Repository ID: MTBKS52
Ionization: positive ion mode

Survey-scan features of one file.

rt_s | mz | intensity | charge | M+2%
865 | 539.194 | 2.6e1 | - | -
865 | 314.282 | 1.2e1 | - | -
865 | 241.892 | 2.6e1 | - | -
865 | 117.959 | 9.1e0 | - | -
865 | 543.194 | 8.1e0 | - | -
865 | 185.991 | 7.1e0 | - | -
865 | 247.878 | 6.1e0 | - | -
865 | 124.966 | 6.1e0 | - | -
866 | 244.888 | 9.1e0 | - | -
866 | 478.441 | 7.1e0 | - | -
866 | 166.984 | 3.8e0 | - | -
866 | 606.588 | 7.6e0 | - | -
867 | 142.997 | 2.1e1 | - | -
867 | 113.014 | 3.6e1 | - | -
867 | 466.269 | 1.7e1 | - | -
868 | 286.911 | 1.4e1 | - | -
868 | 114.018 | 8.1e0 | - | -
868 | 291.608 | 6.1e0 | - | -
868 | 182.193 | 1.0e1 | - | -
869 | 115.968 | 2.5e1 | - | -
869 | 270.099 | 1.9e1 | - | -
869 | 110.021 | 1.8e1 | - | -
869 | 113.966 | 1.5e1 | - | -
869 | 117.964 | 8.1e0 | - | -
869 | 100.966 | 6.0e0 | - | -
870 | 539.197 | 2.7e1 | - | -
870 | 285.916 | 8.1e0 | - | -
870 | 284.918 | 2.9e1 | - | -
871 | 158.960 | 1.4e1 | - | -
872 | 100.011 | 2.1e1 | - | -
872 | 156.992 | 1.3e1 | - | -
872 | 561.517 | 8.1e0 | - | -
872 | 102.510 | 6.1e0 | - | -
872 | 541.202 | 2.2e1 | - | -
873 | 507.262 | 1.4e1 | - | -
873 | 112.968 | 7.6e0 | - | -
873 | 154.994 | 5.1e0 | - | -
874 | 117.960 | 1.4e1 | - | -
874 | 270.099 | 1.4e1 | - | -
874 | 158.968 | 1.4e1 | - | -
874 | 467.287 | 1.2e1 | - | -
874 | 101.965 | 7.1e0 | - | -
874 | 160.980 | 6.8e0 | - | -
874 | 188.983 | 5.1e0 | - | -
874 | 610.627 | 7.1e0 | - | -
875 | 112.520 | 3.3e1 | - | -
875 | 576.533 | 7.1e0 | - | -
875 | 224.984 | 6.1e0 | - | -
875 | 256.266 | 3.2e1 | - | -
875 | 101.508 | 1.2e1 | - | -
875 | 538.515 | 5.8e0 | - | -
875 | 544.485 | 5.1e0 | - | -
876 | 113.964 | 1.2e1 | - | -
876 | 314.286 | 1.2e1 | - | -
876 | 101.013 | 1.1e1 | - | -
876 | 112.116 | 6.1e0 | - | -
877 | 100.014 | 2.5e1 | - | -
877 | 241.895 | 1.9e1 | - | -
878 | 101.072 | 2.5e1 | - | -
878 | 165.991 | 2.1e1 | - | -
878 | 114.019 | 9.1e0 | - | -
878 | 169.990 | 5.1e0 | - | -
878 | 453.780 | 1.1e1 | - | -
879 | 338.350 | 1.1e1 | - | -
879 | 660.311 | 7.3e0 | - | -
879 | 290.610 | 4.1e0 | - | -
879 | 393.806 | 3.3e0 | - | -
879 | 313.915 | 1.5e1 | - | -
879 | 485.298 | 9.1e0 | - | -
880 | 223.998 | 2.3e1 | - | -
880 | 654.341 | 2.0e1 | - | -
880 | 484.479 | 7.1e0 | - | -
880 | 147.950 | 7.1e0 | - | -
880 | 125.963 | 6.1e0 | - | -
880 | 654.328 | 1.9e1 | - | -
880 | 314.269 | 1.3e1 | - | -
880 | 590.558 | 7.9e0 | - | -
880 | 483.271 | 7.1e0 | - | -
880 | 388.654 | 6.1e0 | - | -
880 | 166.990 | 4.1e0 | - | -
881 | 313.909 | 1.1e1 | - | -
881 | 536.521 | 1.1e1 | - | -
881 | 157.002 | 7.1e0 | - | -
881 | 663.469 | 7.1e0 | - | -
882 | 632.623 | 9.1e0 | - | -
882 | 125.972 | 7.1e0 | - | -
882 | 178.995 | 7.1e0 | - | -
883 | 144.984 | 1.7e1 | - | -
883 | 566.563 | 1.3e1 | - | -
883 | 553.418 | 4.1e0 | - | -
883 | 101.508 | 1.2e1 | - | -
883 | 622.644 | 1.1e1 | - | -
883 | 570.444 | 7.1e0 | - | -
883 | 291.613 | 3.0e0 | - | -
884 | 640.148 | 5.5e0 | - | -
884 | 507.283 | 1.2e1 | - | -
884 | 113.965 | 1.2e1 | - | -
884 | 558.523 | 7.1e0 | - | -
885 | 482.484 | 1.2e1 | - | -
885 | 146.978 | 1.1e1 | - | -
885 | 549.537 | 9.1e0 | - | -
885 | 751.554 | 4.1e0 | - | -
885 | 139.468 | 4.1e0 | - | -
885 | 138.981 | 1.1e1 | - | -
885 | 575.546 | 5.1e0 | - | -
886 | 246.875 | 4.1e0 | - | -
886 | 448.261 | 1.4e1 | - | -
887 | 245.888 | 3.6e1 | - | -
887 | 145.953 | 2.7e1 | - | -
887 | 480.453 | 1.1e1 | - | -
887 | 630.602 | 7.1e0 | - | -
887 | 686.529 | 5.1e0 | - | -
887 | 612.644 | 4.1e0 | - | -
887 | 506.474 | 1.2e1 | - | -
887 | 647.614 | 7.1e0 | - | -
887 | 716.182 | 5.5e0 | - | -
888 | 578.563 | 1.4e1 | - | -
888 | 100.954 | 7.1e0 | - | -
888 | 550.540 | 1.4e1 | - | -
888 | 454.439 | 6.1e0 | - | -
889 | 534.506 | 1.1e1 | - | -
889 | 338.343 | 1.1e1 | - | -
889 | 147.952 | 9.1e0 | - | -
889 | 552.547 | 1.6e1 | - | -
889 | 504.441 | 7.3e0 | - | -
890 | 185.991 | 1.1e1 | - | -
890 | 648.649 | 1.0e1 | - | -
890 | 591.567 | 6.5e0 | - | -
890 | 688.684 | 5.1e0 | - | -
890 | 282.280 | 3.2e1 | 1 | -
890 | 510.501 | 1.7e1 | - | -
890 | 128.034 | 3.0e0 | - | -
891 | 145.962 | 2.6e1 | - | -
891 | 113.971 | 1.4e1 | - | -
891 | 494.486 | 1.4e1 | - | -
891 | 624.625 | 9.1e0 | - | -
891 | 483.265 | 6.1e0 | - | -
891 | 505.258 | 1.9e1 | - | -
891 | 570.490 | 6.1e0 | - | -
891 | 702.670 | 6.1e0 | - | -
891 | 153.978 | 6.1e0 | - | -
892 | 313.913 | 1.7e1 | - | -
892 | 448.249 | 1.2e1 | - | -
893 | 144.982 | 2.3e1 | - | -
893 | 630.591 | 9.1e0 | - | -
893 | 149.032 | 5.1e0 | - | -
893 | 111.944 | 4.1e0 | - | -
893 | 302.978 | 8.1e0 | - | -
894 | 114.018 | 1.7e1 | - | -
894 | 496.483 | 1.6e1 | - | -
894 | 295.885 | 6.1e0 | - | -
894 | 113.512 | 1.0e1 | - | -
894 | 676.678 | 1.0e1 | - | -
894 | 314.281 | 6.1e0 | - | -
895 | 167.985 | 1.0e1 | - | -
895 | 137.964 | 9.2e0 | - | -
895 | 160.979 | 6.8e0 | - | -
896 | 165.994 | 2.3e1 | - | -
896 | 142.994 | 2.3e1 | - | -
896 | 494.479 | 1.5e1 | - | -
896 | 485.291 | 1.1e1 | - | -
896 | 606.610 | 1.7e1 | - | -
896 | 113.970 | 1.7e1 | - | -
896 | 508.491 | 1.6e1 | - | -
896 | 338.347 | 1.1e1 | - | -
896 | 140.470 | 3.0e0 | - | -
897 | 581.578 | 9.1e0 | - | -
897 | 535.513 | 8.1e0 | - | -
897 | 521.474 | 7.1e0 | - | -
897 | 554.556 | 1.3e1 | - | -
897 | 490.446 | 1.1e1 | - | -
897 | 102.512 | 7.1e0 | - | -
898 | 453.796 | 1.9e1 | - | -
898 | 138.976 | 1.8e1 | - | -
898 | 534.502 | 1.6e1 | - | -
898 | 101.967 | 1.1e1 | - | -
898 | 270.102 | 8.1e0 | - | -
898 | 244.891 | 2.3e1 | - | -
898 | 522.501 | 1.9e1 | - | -
898 | 100.961 | 1.3e1 | - | -
898 | 616.579 | 1.0e1 | - | -
898 | 664.694 | 1.0e1 | - | -
898 | 111.877 | 5.1e0 | - | -
898 | 580.204 | 5.1e0 | - | -
899 | 241.891 | 2.7e1 | - | -
899 | 456.457 | 7.1e0 | - | -
899 | 536.516 | 2.0e1 | - | -
899 | 311.255 | 1.4e1 | - | -
900 | 551.551 | 1.2e1 | - | -
900 | 610.641 | 1.1e1 | - | -
900 | 546.504 | 1.0e1 | - | -
900 | 563.524 | 5.1e0 | - | -
900 | 534.511 | 2.2e1 | - | -
900 | 566.555 | 2.0e1 | - | -
900 | 158.970 | 1.8e1 | - | -
900 | 530.474 | 6.1e0 | - | -
900 | 658.496 | 5.1e0 | - | -
901 | 524.512 | 1.9e1 | - | -
901 | 496.483 | 1.8e1 | - | -
901 | 185.985 | 1.2e1 | - | -
901 | 154.971 | 1.0e1 | - | -
902 | 550.553 | 2.1e1 | - | -
902 | 634.637 | 1.8e1 | - | -
902 | 100.959 | 1.7e1 | - | -
902 | 508.472 | 1.7e1 | - | -
902 | 102.507 | 1.1e1 | - | -
903 | 536.530 | 1.9e1 | - | -
903 | 593.578 | 1.8e1 | - | -
903 | 246.882 | 1.3e1 | - | -
903 | 111.908 | 1.1e1 | - | -
903 | 547.505 | 6.5e0 | - | -
903 | 652.656 | 1.7e1 | - | -
903 | 574.534 | 1.2e1 | - | -
904 | 165.992 | 3.5e1 | - | -
904 | 110.020 | 3.4e1 | - | -
904 | 541.207 | 1.9e1 | - | -
904 | 338.345 | 1.8e1 | - | -
904 | 620.613 | 1.6e1 | - | -
904 | 521.501 | 9.1e0 | - | -
904 | 111.965 | 5.0e0 | - | -
904 | 241.888 | 2.8e1 | - | -
904 | 100.961 | 2.2e1 | - | -
904 | 188.982 | 8.5e0 | - | -
904 | 102.009 | 8.1e0 | - | -
905 | 101.009 | 3.3e1 | - | -
905 | 484.490 | 1.3e1 | - | -
905 | 644.606 | 1.3e1 | - | -
905 | 112.967 | 1.0e1 | - | -
905 | 693.656 | 5.1e0 | - | -
905 | 103.959 | 1.5e1 | - | -
905 | 480.462 | 9.1e0 | - | -
906 | 549.541 | 1.5e1 | - | -
906 | 532.494 | 1.4e1 | - | -
906 | 109.522 | 1.0e1 | - | -
906 | 247.884 | 9.1e0 | - | -
906 | 567.579 | 9.1e0 | - | -
906 | 111.779 | 7.3e0 | - | -
906 | 142.994 | 3.2e1 | - | -
906 | 286.912 | 2.6e1 | - | -
906 | 507.278 | 2.4e1 | - | -
906 | 538.527 | 2.4e1 | - | -
906 | 167.992 | 1.9e1 | - | -
906 | 113.521 | 1.8e1 | - | -
906 | 568.596 | 1.7e1 | - | -
906 | 258.913 | 1.1e1 | - | -
906 | 544.466 | 4.1e0 | - | -
907 | 608.596 | 2.4e1 | - | -
907 | 313.912 | 1.8e1 | - | -
907 | 665.679 | 1.0e1 | - | -
907 | 564.545 | 2.0e1 | - | -
907 | 338.351 | 1.8e1 | - | -
907 | 101.968 | 1.4e1 | - | -
908 | 632.612 | 1.6e1 | - | -
908 | 498.493 | 1.6e1 | - | -
908 | 158.974 | 1.5e1 | - | -
908 | 224.990 | 1.2e1 | - | -
908 | 285.914 | 1.1e1 | - | -
908 | 534.521 | 1.7e1 | - | -
908 | 172.989 | 5.1e0 | - | -
909 | 113.966 | 2.2e1 | - | -
909 | 522.507 | 2.0e1 | - | -
909 | 590.567 | 1.5e1 | - | -
909 | 526.546 | 1.1e1 | - | -
909 | 182.192 | 1.1e1 | - | -
909 | 608.610 | 1.9e1 | - | -
909 | 183.963 | 1.6e1 | - | -
909 | 602.560 | 1.3e1 | - | -
909 | 586.540 | 1.2e1 | - | -
909 | 539.545 | 1.1e1 | - | -
909 | 136.022 | 1.0e1 | - | -
909 | 125.971 | 9.1e0 | - | -
909 | 295.890 | 9.0e0 | - | -
910 | 114.017 | 2.8e1 | - | -
910 | 560.500 | 1.4e1 | - | -
910 | 465.271 | 1.3e1 | - | -
910 | 660.651 | 1.3e1 | - | -
910 | 383.208 | 7.1e0 | - | -
910 | 244.894 | 2.1e1 | - | -
910 | 113.963 | 1.9e1 | - | -
910 | 504.456 | 7.1e0 | - | -
911 | 102.126 | 1.5e1 | - | -
911 | 637.646 | 7.7e0 | - | -
911 | 163.997 | 6.1e0 | - | -
911 | 102.131 | 1.9e1 | - | -
911 | 109.516 | 8.5e0 | - | -
911 | 615.553 | 8.3e0 | - | -
911 | 130.967 | 5.1e0 | - | -
912 | 592.597 | 2.1e1 | - | -
912 | 215.897 | 1.8e1 | - | -
912 | 140.959 | 1.5e1 | - | -
912 | 185.988 | 9.1e0 | - | -
912 | 675.660 | 7.1e0 | - | -
912 | 114.021 | 2.5e1 | - | -
912 | 156.996 | 2.0e1 | - | -
912 | 927.213 | 1.4e1 | - | -
912 | 287.907 | 8.0e0 | - | -
913 | 548.513 | 2.6e1 | - | -
913 | 620.622 | 2.0e1 | - | -
913 | 553.544 | 1.2e1 | - | -
913 | 471.330 | 1.0e1 | - | -
913 | 664.699 | 1.2e1 | - | -
913 | 111.280 | 1.0e1 | - | -
913 | 102.086 | 5.1e0 | - | -
914 | 536.513 | 2.2e1 | - | -
914 | 520.479 | 1.8e1 | - | -
914 | 131.536 | 7.1e0 | - | -
914 | 146.982 | 2.4e1 | - | -
914 | 241.893 | 2.3e1 | - | -
914 | 507.283 | 2.1e1 | - | -
914 | 313.908 | 2.0e1 | - | -
914 | 590.575 | 1.9e1 | - | -
914 | 621.602 | 1.3e1 | - | -
915 | 117.964 | 2.6e1 | - | -
915 | 494.813 | 2.1e1 | - | -
915 | 154.972 | 1.5e1 | - | -
915 | 102.136 | 1.5e1 | - | -
915 | 668.605 | 1.1e1 | - | -
915 | 111.628 | 9.1e0 | - | -
915 | 241.887 | 2.9e1 | - | -
915 | 508.477 | 2.3e1 | 1 | -
915 | 535.509 | 1.6e1 | - | -
915 | 651.665 | 9.1e0 | - | -
916 | 534.509 | 2.3e1 | - | -
916 | 137.966 | 1.7e1 | - | -
916 | 149.027 | 1.2e1 | - | -
916 | 541.538 | 1.0e1 | - | -
916 | 600.549 | 1.0e1 | - | -
916 | 553.557 | 1.9e1 | - | -
916 | 478.440 | 9.8e0 | - | -
916 | 422.364 | 8.1e0 | - | -
917 | 142.991 | 3.1e1 | - | -
917 | 103.959 | 1.5e1 | - | -
917 | 927.245 | 1.4e1 | - | -
917 | 617.589 | 1.1e1 | - | -
917 | 131.533 | 8.1e0 | - | -
917 | 304.897 | 8.1e0 | - | -
917 | 580.587 | 2.6e1 | - | -
917 | 124.970 | 8.1e0 | - | -
918 | 313.276 | 3.4e1 | - | -
918 | 100.962 | 2.0e1 | - | -
918 | 551.545 | 1.8e1 | - | -
918 | 512.519 | 1.8e1 | - | -
918 | 594.603 | 2.8e1 | - | -
918 | 100.959 | 2.5e1 | - | -
918 | 113.518 | 1.4e1 | - | -
918 | 635.635 | 1.3e1 | - | -
919 | 167.991 | 1.6e1 | - | -
919 | 110.974 | 1.0e1 | - | -
919 | 646.620 | 1.5e1 | - | -
919 | 630.591 | 1.3e1 | - | -
919 | 452.413 | 6.8e0 | - | -
920 | 538.537 | 3.0e1 | - | -
920 | 566.563 | 2.8e1 | - | -
920 | 564.544 | 2.6e1 | - | -
920 | 146.982 | 2.5e1 | - | -
920 | 626.641 | 1.7e1 | - | -
920 | 666.678 | 1.5e1 | - | -
920 | 273.172 | 1.1e1 | - | -
920 | 111.280 | 9.1e0 | - | -
920 | 524.516 | 3.1e1 | - | -
920 | 522.513 | 2.2e1 | - | -
920 | 313.912 | 2.0e1 | - | -
920 | 494.823 | 1.8e1 | - | -
920 | 664.674 | 1.0e1 | - | -
920 | 136.023 | 9.6e0 | - | -
921 | 142.997 | 3.5e1 | - | -
921 | 313.284 | 2.5e1 | - | -
921 | 556.482 | 8.1e0 | - | -
921 | 111.774 | 6.7e0 | - | -
921 | 103.962 | 1.6e1 | - | -
921 | 102.508 | 1.4e1 | - | -
922 | 618.594 | 2.8e1 | - | -
922 | 622.640 | 2.3e1 | - | -
922 | 604.586 | 2.2e1 | - | -
922 | 568.572 | 1.9e1 | - | -
922 | 147.952 | 1.4e1 | - | -
922 | 573.525 | 7.1e0 | - | -
922 | 552.550 | 3.1e1 | - | -
922 | 624.647 | 2.2e1 | - | -
922 | 531.441 | 7.1e0 | - | -
923 | 548.514 | 2.9e1 | - | -
923 | 114.017 | 2.5e1 | - | -
923 | 588.544 | 2.2e1 | - | -
923 | 676.689 | 1.5e1 | - | -
923 | 715.210 | 1.4e1 | - | -
923 | 138.978 | 2.9e1 | - | -
923 | 590.577 | 1.9e1 | - | -
923 | 532.475 | 1.4e1 | - | -
923 | 178.990 | 9.1e0 | - | -
923 | 928.259 | 9.1e0 | - | -
924 | 534.500 | 2.7e1 | 1 | -
924 | 313.274 | 2.0e1 | - | -
924 | 101.964 | 1.2e1 | - | -
924 | 550.534 | 3.5e1 | - | -
924 | 338.346 | 3.2e1 | - | -
924 | 495.475 | 6.1e0 | - | -
925 | 158.979 | 1.3e1 | - | -
925 | 928.259 | 9.1e0 | - | -
925 | 689.693 | 5.1e0 | - | -
925 | 562.538 | 3.1e1 | - | -
